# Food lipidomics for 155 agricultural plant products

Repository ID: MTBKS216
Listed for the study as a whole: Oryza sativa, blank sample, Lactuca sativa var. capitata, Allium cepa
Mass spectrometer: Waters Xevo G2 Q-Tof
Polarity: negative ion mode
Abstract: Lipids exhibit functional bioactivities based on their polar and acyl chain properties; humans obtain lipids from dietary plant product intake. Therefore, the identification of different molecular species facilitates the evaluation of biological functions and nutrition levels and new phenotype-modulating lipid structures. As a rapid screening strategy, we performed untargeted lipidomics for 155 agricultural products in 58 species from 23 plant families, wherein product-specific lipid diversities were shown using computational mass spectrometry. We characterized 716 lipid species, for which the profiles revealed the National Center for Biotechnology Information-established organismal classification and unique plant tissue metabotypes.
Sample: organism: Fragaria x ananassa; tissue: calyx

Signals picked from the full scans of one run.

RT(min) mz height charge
5.28 1081.403 4.9e2 -
5.28 970.540 4.6e2 -
5.28 195.811 3.9e2 -
5.28 1017.568 2.9e2 -
5.28 1083.546 2.8e2 -
5.28 967.540 2.2e2 -
5.29 981.537 6.1e2 1
5.29 985.538 5.4e2 -
5.29 299.203 3.9e2 -
5.29 1029.568 3.1e2 -
5.29 134.037 2.2e2 -
5.30 1006.533 6.3e2 -
5.30 1021.552 4.8e2 -
5.30 1019.537 3.4e2 -
5.30 324.705 1.8e2 -
5.32 1023.544 4.0e2 -
5.32 530.435 3.2e2 -
5.34 158.973 5.3e2 -
5.34 137.009 4.5e2 -
5.36 1392.951 5.8e2 -
5.36 670.461 2.1e2 -
5.36 1241.798 2.1e2 -
5.38 711.585 2.3e2 -
5.38 499.630 6.2e2 -
5.38 101.935 3.1e2 -
5.38 520.440 2.2e2 -
5.39 724.612 5.0e2 -
5.39 998.561 4.9e2 1
5.39 997.572 4.7e2 -
5.39 563.418 4.4e2 -
5.39 694.459 3.9e2 -
5.39 694.594 3.2e2 -
5.39 679.603 1.9e2 -
5.40 741.604 6.3e2 -
5.40 477.431 4.7e2 -
5.40 699.492 3.2e2 -
5.40 191.017 2.6e2 -
5.40 497.476 2.1e2 -
5.40 802.569 1.8e2 -
5.40 1002.858 1.6e2 -
5.40 929.517 1.4e2 -
5.41 111.009 1.6e2 -
5.41 538.394 1.1e2 -
5.42 471.390 4.0e2 -
5.42 796.576 3.9e2 -
5.42 219.841 3.1e2 -
5.42 747.540 1.6e2 -
5.43 697.477 5.0e2 -
5.44 862.623 6.2e2 -
5.44 699.586 4.8e2 -
5.44 134.893 3.0e2 -
5.45 693.450 5.8e2 -
5.45 531.449 1.8e2 -
5.45 199.807 1.7e2 -
5.46 751.610 3.7e2 -
5.46 764.575 3.5e2 -
5.47 861.635 5.0e2 -
5.47 974.724 3.7e2 1
5.47 636.592 2.2e2 -
5.47 191.021 2.2e2 -
5.47 829.587 1.9e2 -
5.47 573.447 6.2e2 -
5.47 705.581 5.0e2 -
5.47 529.424 4.2e2 -
5.47 545.446 3.9e2 -
5.47 134.031 1.8e2 -
5.47 998.578 1.1e2 -
5.48 1041.670 5.7e2 -
5.48 801.596 5.5e2 -
5.48 1069.703 3.5e2 -
5.49 810.602 5.7e2 -
5.50 1052.705 4.9e2 -
5.50 1068.688 1.9e2 -
5.51 720.461 6.7e2 -
5.51 109.042 5.9e2 -
5.51 867.635 3.5e2 -
5.51 661.406 2.9e2 -
5.51 871.655 2.8e2 -
5.51 587.483 2.4e2 -
5.51 1001.749 2.2e2 -
5.52 517.494 6.1e2 -
5.52 1016.664 4.6e2 -
5.52 144.880 3.9e2 -
5.52 159.974 1.8e2 -
5.52 123.057 1.6e2 -
5.53 525.435 6.3e2 -
5.54 543.439 6.2e2 -
5.54 798.605 5.7e2 1
5.54 489.428 4.5e2 -
5.54 978.557 3.5e2 -
5.54 694.454 3.4e2 -
5.57 929.515 6.0e2 -
5.57 1052.521 5.4e2 -
5.57 976.555 5.0e2 -
5.57 1053.505 4.8e2 -
5.57 951.546 4.8e2 -
5.57 694.274 4.4e2 -
5.57 558.454 3.4e2 -
5.57 1005.718 2.5e2 -
5.57 698.481 2.3e2 -
